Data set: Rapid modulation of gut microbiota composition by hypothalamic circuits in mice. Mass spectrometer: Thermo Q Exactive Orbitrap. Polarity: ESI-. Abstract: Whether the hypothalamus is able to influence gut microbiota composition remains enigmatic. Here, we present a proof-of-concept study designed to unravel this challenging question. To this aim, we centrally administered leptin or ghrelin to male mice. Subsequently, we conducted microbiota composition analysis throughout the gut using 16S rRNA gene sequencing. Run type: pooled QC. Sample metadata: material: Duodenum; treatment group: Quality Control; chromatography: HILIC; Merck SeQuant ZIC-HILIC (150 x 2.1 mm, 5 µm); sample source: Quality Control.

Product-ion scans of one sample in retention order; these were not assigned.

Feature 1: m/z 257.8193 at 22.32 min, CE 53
- 50.966|38
- 58.035|37
- 91.991|100
- 105.967|56
- 112.108|40
- 184.877|91
- 205.846|50

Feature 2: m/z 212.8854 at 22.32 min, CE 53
- 54.949|17
- 61.030|15
- 61.988|89
- 91.988|17
- 91.993|26
- 114.960|18
- 120.900|100
- 129.939|19
- 202.175|17

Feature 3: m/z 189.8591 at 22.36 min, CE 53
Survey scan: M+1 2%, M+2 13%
- 61.988|100
- 143.867|58
- 161.877|41
- 189.859|6

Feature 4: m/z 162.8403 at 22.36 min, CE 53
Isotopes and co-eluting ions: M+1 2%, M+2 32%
- 61.988|7
- 91.989|3
- 130.019|2
- 162.840|100

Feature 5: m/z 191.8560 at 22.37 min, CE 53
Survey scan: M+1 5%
- 61.988|100
- 74.921|4
- 145.863|46
- 157.131|5
- 163.874|36

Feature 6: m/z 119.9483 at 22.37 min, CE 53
- 50.626|4
- 54.400|3
- 61.988|100
- 65.352|4
- 69.314|4

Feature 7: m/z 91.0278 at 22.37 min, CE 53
- 50.780|80
- 66.937|91
- 69.420|100

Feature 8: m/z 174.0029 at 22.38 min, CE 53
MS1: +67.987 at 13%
- 51.976|6
- 61.988|100
- 79.995|6
- 91.993|25
- 106.880|7
- 116.986|6
- 128.037|7
- 138.131|6

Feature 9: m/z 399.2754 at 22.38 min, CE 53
- 52.272|35
- 72.653|29
- 88.419|28
- 91.988|31
- 91.993|100
- 104.667|34
- 109.254|33
- 125.821|34
- 132.184|35
- 352.207|30

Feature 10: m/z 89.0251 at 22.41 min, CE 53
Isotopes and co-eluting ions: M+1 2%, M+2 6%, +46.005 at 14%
- 50.220|1
- 51.182|1
- 57.408|2
- 61.652|2
- 71.014|3
- 89.025|100

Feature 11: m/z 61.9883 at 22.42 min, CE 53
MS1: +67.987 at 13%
- 61.988|100

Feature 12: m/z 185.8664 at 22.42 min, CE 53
- 51.015|7
- 57.976|17
- 61.988|100
- 91.990|15
- 123.956|10
- 139.875|61
- 157.885|38

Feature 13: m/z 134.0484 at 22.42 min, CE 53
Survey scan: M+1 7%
- 58.002|17
- 68.901|14
- 91.992|22
- 92.026|17
- 107.038|55
- 134.049|100

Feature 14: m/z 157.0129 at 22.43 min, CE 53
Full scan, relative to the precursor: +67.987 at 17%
- 53.889|21
- 54.588|19
- 60.057|22
- 61.884|20
- 65.494|23
- 65.532|25
- 89.025|100
- 91.498|24
- 100.783|23
- 104.722|24

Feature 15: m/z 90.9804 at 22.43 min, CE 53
- 53.588|94
- 58.475|100
- 69.785|99
- 72.869|97

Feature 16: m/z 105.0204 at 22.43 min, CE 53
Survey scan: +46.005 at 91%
- 51.830|16
- 57.138|16
- 59.014|100
- 59.298|15
- 61.585|18
- 68.024|17
- 72.348|17
- 74.606|16
- 86.717|23
- 91.990|24

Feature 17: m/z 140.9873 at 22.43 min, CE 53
- 53.983|66
- 63.940|55
- 81.952|66
- 91.992|100
- 123.089|67
- 125.030|82
- 127.953|75

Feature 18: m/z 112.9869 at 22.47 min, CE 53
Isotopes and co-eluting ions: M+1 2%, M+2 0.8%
- 68.996|100
- 91.988|2
- 91.993|3
- 112.987|4

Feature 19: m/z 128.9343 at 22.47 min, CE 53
- 67.040|21
- 84.944|100
- 91.994|24
- 93.061|23
- 96.084|25
- 97.023|22

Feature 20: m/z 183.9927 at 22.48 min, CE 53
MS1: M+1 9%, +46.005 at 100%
- 57.976|31
- 68.996|100
- 69.999|51
- 91.991|21
- 112.987|19
- 113.990|17

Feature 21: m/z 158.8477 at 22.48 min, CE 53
- 65.034|35
- 94.916|37
- 128.172|37
- 136.904|46
- 153.189|56
- 158.848|100

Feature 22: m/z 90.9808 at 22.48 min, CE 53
- 52.231|80
- 61.347|92
- 82.971|100

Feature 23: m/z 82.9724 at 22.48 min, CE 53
- 52.956|100
- 66.649|97

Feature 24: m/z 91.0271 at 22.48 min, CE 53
- 59.059|100

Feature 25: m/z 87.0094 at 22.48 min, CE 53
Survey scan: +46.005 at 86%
- 57.454|88
- 58.252|93
- 65.569|84
- 68.727|84
- 70.323|83
- 75.539|79
- 87.009|100

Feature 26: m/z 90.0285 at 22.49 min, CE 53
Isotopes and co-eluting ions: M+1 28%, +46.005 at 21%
- 60.880|39
- 78.750|34
- 90.029|100

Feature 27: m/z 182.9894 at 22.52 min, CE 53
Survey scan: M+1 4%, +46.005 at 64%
- 68.996|100
- 112.987|23

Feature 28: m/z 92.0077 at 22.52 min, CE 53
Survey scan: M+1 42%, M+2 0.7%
- 53.177|82
- 57.145|100
- 61.134|90
- 61.774|94
- 89.685|99

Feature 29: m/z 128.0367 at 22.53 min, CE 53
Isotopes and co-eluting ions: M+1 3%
- 59.058|6
- 62.921|6
- 121.028|7
- 126.028|7
- 128.037|100

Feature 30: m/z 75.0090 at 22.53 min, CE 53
- 54.253|11
- 72.191|14
- 75.009|100

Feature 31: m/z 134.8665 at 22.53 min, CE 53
- 62.068|9
- 65.015|50
- 66.010|19
- 89.025|28
- 91.988|15
- 91.993|18
- 92.026|100
- 134.867|78

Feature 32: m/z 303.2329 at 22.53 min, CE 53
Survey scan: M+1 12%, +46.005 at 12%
- 76.037|33
- 91.990|58
- 91.995|35
- 101.097|42
- 111.138|32
- 114.093|31
- 125.037|100

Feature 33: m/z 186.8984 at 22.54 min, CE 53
- 61.988|100
- 85.005|7
- 122.888|8
- 122.896|39

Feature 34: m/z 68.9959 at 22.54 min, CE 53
- 58.415|77
- 60.037|77
- 64.737|100
- 66.467|81

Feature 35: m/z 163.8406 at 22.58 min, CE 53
- 50.645|55
- 59.846|65
- 76.220|61
- 78.959|100
- 84.428|63
- 95.095|60
- 130.799|73
- 139.485|67

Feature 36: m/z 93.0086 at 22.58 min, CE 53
- 53.554|76
- 73.891|89
- 79.476|84
- 81.299|100

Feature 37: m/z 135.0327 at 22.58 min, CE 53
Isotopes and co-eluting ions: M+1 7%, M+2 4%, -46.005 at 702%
- 58.051|7
- 65.015|50
- 66.010|21
- 80.964|7
- 89.025|25
- 91.992|9
- 92.026|100
- 135.033|61

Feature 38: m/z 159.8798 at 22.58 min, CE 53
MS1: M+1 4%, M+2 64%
- 61.988|43
- 70.058|14
- 75.956|12
- 91.990|47
- 141.869|100
- 159.880|74

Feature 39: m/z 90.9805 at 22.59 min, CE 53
- 52.706|92
- 55.442|80
- 65.074|100
- 72.178|100

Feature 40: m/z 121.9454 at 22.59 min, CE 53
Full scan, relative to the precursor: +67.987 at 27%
- 61.885|12
- 61.988|100
- 94.031|23
- 113.896|13

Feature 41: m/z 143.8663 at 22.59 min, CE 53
- 55.711|36
- 68.477|36
- 74.768|39
- 75.600|39
- 91.992|100

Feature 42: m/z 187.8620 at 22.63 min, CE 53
- 61.988|100
- 141.869|63
- 159.880|39
- 187.862|6

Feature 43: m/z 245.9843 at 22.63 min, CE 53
- 61.988|100
- 78.683|2
- 80.173|2
- 91.992|2
- 98.287|2
- 106.438|2
- 110.262|3
- 242.348|3

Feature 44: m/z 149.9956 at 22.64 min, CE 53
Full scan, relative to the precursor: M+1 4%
- 64.978|68
- 119.036|73
- 136.058|65
- 149.996|100

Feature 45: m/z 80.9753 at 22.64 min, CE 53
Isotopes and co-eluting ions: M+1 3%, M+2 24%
- 52.579|98
- 65.422|89
- 68.681|98
- 77.566|100

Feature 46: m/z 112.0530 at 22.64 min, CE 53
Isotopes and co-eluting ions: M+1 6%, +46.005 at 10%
- 51.850|8
- 53.088|7
- 56.613|7
- 69.371|8
- 80.086|9
- 91.993|10
- 112.053|100

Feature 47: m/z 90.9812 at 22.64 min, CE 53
- 74.793|100
- 82.598|83
- 82.671|93
- 83.113|81
- 88.029|95

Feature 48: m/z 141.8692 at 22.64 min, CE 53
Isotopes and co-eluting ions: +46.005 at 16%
- 50.853|72
- 67.240|68
- 73.586|90
- 74.542|69
- 75.202|94
- 98.906|100

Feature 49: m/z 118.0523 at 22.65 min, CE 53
- 52.287|66
- 74.025|100
- 80.567|66
- 113.784|77
- 115.641|73

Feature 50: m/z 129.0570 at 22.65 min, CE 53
- 50.652|24
- 51.695|21
- 61.822|23
- 72.606|28
- 73.301|27
- 84.944|100
- 97.649|38
- 116.571|32
- 121.204|28
- 122.978|28

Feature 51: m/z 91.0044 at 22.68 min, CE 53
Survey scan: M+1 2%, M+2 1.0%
- 56.393|89
- 67.950|89
- 69.678|100

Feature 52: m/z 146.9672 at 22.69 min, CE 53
- 61.988|100

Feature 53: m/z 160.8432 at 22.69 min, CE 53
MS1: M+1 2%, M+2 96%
- 55.750|2
- 77.667|2
- 78.558|2
- 81.336|2
- 108.624|2
- 142.886|2
- 154.630|2
- 160.843|100

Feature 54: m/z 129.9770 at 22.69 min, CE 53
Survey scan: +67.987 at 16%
- 53.705|3
- 61.988|100
- 62.651|3
- 73.687|3
- 104.560|4
- 119.926|4

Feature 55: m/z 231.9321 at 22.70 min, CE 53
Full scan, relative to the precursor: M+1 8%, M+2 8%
- 54.494|14
- 61.988|100
- 65.115|14
- 91.990|37
- 112.789|16
- 123.821|17
- 138.645|18
- 143.568|15
- 161.531|16
- 198.313|15

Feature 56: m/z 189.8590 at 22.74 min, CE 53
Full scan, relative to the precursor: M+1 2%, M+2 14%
- 61.988|100
- 143.867|60
- 161.877|37
- 189.859|5

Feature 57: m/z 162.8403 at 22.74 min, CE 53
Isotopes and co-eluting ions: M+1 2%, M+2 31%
- 51.260|2
- 61.988|8
- 67.152|2
- 84.282|2
- 87.751|2
- 90.531|2
- 91.993|4
- 97.324|2
- 162.840|100

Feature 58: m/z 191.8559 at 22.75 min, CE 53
- 61.988|100
- 69.082|5
- 84.039|5
- 91.990|6
- 127.091|5
- 145.864|49
- 163.874|34

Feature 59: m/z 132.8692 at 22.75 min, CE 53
- 63.872|12
- 68.996|45
- 112.827|14
- 117.679|12
- 132.869|100

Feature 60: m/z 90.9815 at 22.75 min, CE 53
- 50.265|70
- 50.385|76
- 70.892|100
- 77.280|94
- 78.045|96
- 79.712|94
